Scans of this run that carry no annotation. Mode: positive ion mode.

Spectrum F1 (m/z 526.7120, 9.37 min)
Product m/z|Height
511.3572|74
508.9658|79
489.1771|80
487.3642|68
486.3594|74
478.7250|135
456.8318|172
412.2184|122
324.8416|86
316.2530|158
311.9845|74
292.8228|109
208.9471|85
191.9028|128
190.9008|999
188.9085|51
177.0999|98
162.0070|88

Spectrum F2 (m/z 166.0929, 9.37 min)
Product m/z|Height
125.0804|569
124.0849|999

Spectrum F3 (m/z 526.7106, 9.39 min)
Product m/z|Height
482.9752|115
432.7801|85
390.7265|137
362.8233|98
356.8321|113
355.9931|120
335.8877|132
310.8845|120
279.1668|120
269.0678|140
248.8634|110
232.0193|166
210.9088|122
209.0123|97
208.9068|245
191.9003|200
190.9021|999
127.0747|175

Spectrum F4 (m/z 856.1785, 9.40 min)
Product m/z|Height
853.3447|511
792.9803|839
785.6478|671
625.1024|540
605.3845|613
447.1318|671
431.0845|693
429.2808|540
373.1026|598
372.1021|999
365.1524|729
360.0143|722
359.0232|598
357.0638|649
324.9611|657
303.0111|569
297.0774|766
285.0062|511

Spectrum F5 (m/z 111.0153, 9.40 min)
Product m/z|Height
109.0151|999
99.0061|875

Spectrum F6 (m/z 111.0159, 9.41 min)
Product m/z|Height
88.0015|999

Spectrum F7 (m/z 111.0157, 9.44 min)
Product m/z|Height
100.0093|999

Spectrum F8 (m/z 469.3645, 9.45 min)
Product m/z|Height
467.3604|900
458.4253|222
449.7410|653
420.7823|851
402.1691|888
324.0152|740
302.9596|826
290.8241|888
288.1784|789
251.1216|653
235.1821|740
226.9935|851
191.9227|666
143.9530|814
85.0992|999

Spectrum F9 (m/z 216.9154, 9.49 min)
Product m/z|Height
216.9170|999
214.0959|649
169.9517|799
153.9396|882
80.9460|982

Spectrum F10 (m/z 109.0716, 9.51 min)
Product m/z|Height
109.0755|999
100.5068|156

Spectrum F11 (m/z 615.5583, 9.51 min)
Product m/z|Height
613.5478|999
598.3481|728
597.7546|666
549.7772|676
511.6913|666
450.8487|822
447.0080|749
416.7764|718
403.1182|551
385.1326|666
300.8820|551
284.8160|760
266.8264|479
262.7851|562
255.2339|479
226.8746|551
198.8645|520
166.0961|874

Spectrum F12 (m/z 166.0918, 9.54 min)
Product m/z|Height
166.0927|999
125.0975|196
120.9745|190
120.0664|207

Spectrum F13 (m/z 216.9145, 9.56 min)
Product m/z|Height
199.0829|999
160.2816|247

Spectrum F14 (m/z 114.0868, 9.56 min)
Product m/z|Height
114.0885|999
98.0567|223

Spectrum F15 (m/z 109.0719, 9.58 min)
Product m/z|Height
109.0745|999
104.5235|29
100.1776|55
99.5106|321

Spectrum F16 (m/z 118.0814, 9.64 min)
Product m/z|Height
94.8674|999

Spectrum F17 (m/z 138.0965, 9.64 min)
Product m/z|Height
138.1571|162
138.1012|999
137.1039|349
137.0770|281

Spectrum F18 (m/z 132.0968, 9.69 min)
Product m/z|Height
120.0256|999
118.9707|520
100.9148|135
86.0953|884

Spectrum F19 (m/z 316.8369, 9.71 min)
Product m/z|Height
315.1783|999
315.1407|258
203.1200|284
173.0549|247
156.9151|203
148.9322|133
103.0561|66
82.9544|523

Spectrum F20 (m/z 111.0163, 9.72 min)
Product m/z|Height
107.0116|666
97.0118|999

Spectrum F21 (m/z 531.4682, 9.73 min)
Product m/z|Height
529.3266|531
511.2709|999
509.3562|616
363.9248|574
362.9893|244
362.9062|712
358.9298|552
307.0346|882
302.1071|255
226.9511|584
167.9931|669
126.0385|234
113.1322|765
84.0001|191

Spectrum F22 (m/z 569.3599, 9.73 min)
Product m/z|Height
482.2263|473
457.2463|978
430.9970|612
424.9784|870
412.0079|849
406.9836|527
404.8039|666
400.0800|527
358.8775|849
345.1289|462
342.8599|720
328.3444|655
315.1965|666
270.8150|537
256.2420|645
176.1033|687
164.9174|999
123.0889|827

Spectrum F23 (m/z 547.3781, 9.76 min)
Product m/z|Height
545.3506|305
544.9853|285
451.2346|425
436.2686|293
376.9751|165
344.8022|339
323.1476|945
306.1436|285
305.1353|999
284.8140|384
248.8558|371
244.0921|367
229.0664|223
227.2326|74
216.9241|310
211.0219|339
193.0096|623
142.8971|99

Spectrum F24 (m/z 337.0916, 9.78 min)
Product m/z|Height
331.6701|200
319.2802|688
136.1194|122
132.9887|999

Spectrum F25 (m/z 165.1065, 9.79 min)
Product m/z|Height
148.0871|737
125.0915|622
124.0858|999
123.0643|333

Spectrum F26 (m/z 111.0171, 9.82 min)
Product m/z|Height
92.9461|999

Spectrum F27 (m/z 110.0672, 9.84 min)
Product m/z|Height
99.5103|999
96.0732|923

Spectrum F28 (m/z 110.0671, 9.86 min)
Product m/z|Height
108.5169|999

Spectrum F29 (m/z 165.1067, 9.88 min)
Product m/z|Height
165.1091|999
146.9471|52
125.0696|23
124.0806|99
97.0727|84
83.0603|83

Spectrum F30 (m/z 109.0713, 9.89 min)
Product m/z|Height
109.1027|131
109.0759|999
108.7094|30
108.0748|148

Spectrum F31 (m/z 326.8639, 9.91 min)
Product m/z|Height
325.2653|107
325.1388|173
300.9084|103
289.1360|157
261.8928|157
258.8866|169
222.8877|195
208.8901|157
190.9086|326
176.9734|86
158.9634|999
90.9753|859

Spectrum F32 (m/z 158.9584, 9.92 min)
Product m/z|Height
90.9762|999

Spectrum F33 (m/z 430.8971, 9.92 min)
Product m/z|Height
429.2361|31
421.7499|33
375.3011|134
362.9263|274
326.8020|33
298.8657|177
294.9362|210
242.8493|145
227.9538|110
227.8356|28
226.9522|999
226.9222|101
158.9609|300
150.8487|33
136.0683|142
120.9830|35
120.0203|39

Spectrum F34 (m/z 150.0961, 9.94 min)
Product m/z|Height
133.0722|999
109.0738|479
109.0393|697

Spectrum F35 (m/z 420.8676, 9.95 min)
Product m/z|Height
419.2755|170
419.1709|117
380.0774|34
368.8547|159
299.1922|119
294.9467|294
291.0350|183
244.8570|183
226.9475|999
216.9251|655
193.0435|48
178.1013|175

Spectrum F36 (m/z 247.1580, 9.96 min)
Product m/z|Height
244.9014|118
238.9171|44
232.9428|87
232.9171|117
232.8681|45
227.9392|164
226.9344|133
219.1884|92
206.1391|142
195.9069|104
192.8896|132
190.1291|112
148.0855|77
125.0894|135
124.0844|999
105.9555|104

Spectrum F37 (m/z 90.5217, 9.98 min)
Product m/z|Height
88.0221|999
87.0038|125
86.9311|39
79.0173|468

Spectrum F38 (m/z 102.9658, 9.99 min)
Product m/z|Height
102.9682|165
100.0358|69
97.9884|36
97.0280|187
90.0164|31
88.0249|177
88.0085|59
84.9593|999
82.0272|65
79.0156|52

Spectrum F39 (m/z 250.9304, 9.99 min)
Product m/z|Height
245.9631|274
240.9477|129
233.9637|123
232.9282|999
228.9593|258
228.9385|175
227.9640|123
226.9196|137
222.9431|714
214.9185|504
212.1389|172
210.1151|123
202.8664|215
195.8848|122
186.9194|169
184.9043|131
158.9257|126
156.8890|212

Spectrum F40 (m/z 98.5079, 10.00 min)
Product m/z|Height
96.8532|33
96.0083|692
91.0269|103
90.9491|60
89.9386|48
88.0229|823
87.0032|999
86.0060|103
79.0159|264
77.9991|126

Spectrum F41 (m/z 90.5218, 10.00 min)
Product m/z|Height
88.0206|855
79.0168|999

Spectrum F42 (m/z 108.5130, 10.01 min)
Product m/z|Height
100.1234|53
98.0117|265
97.0147|116
96.0079|236
90.9462|588
89.0008|114
88.0194|118
87.0032|999
86.0285|40
81.9355|82
79.0164|101

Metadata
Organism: Homo sapiens
Instrument: maXis
Extract: ethanol-water 1:1
Material: facial skin swab
Method: C18 reverse phase, ESI positive, maXis
Clinical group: healthy
Data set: Shiseido skin samples
Repository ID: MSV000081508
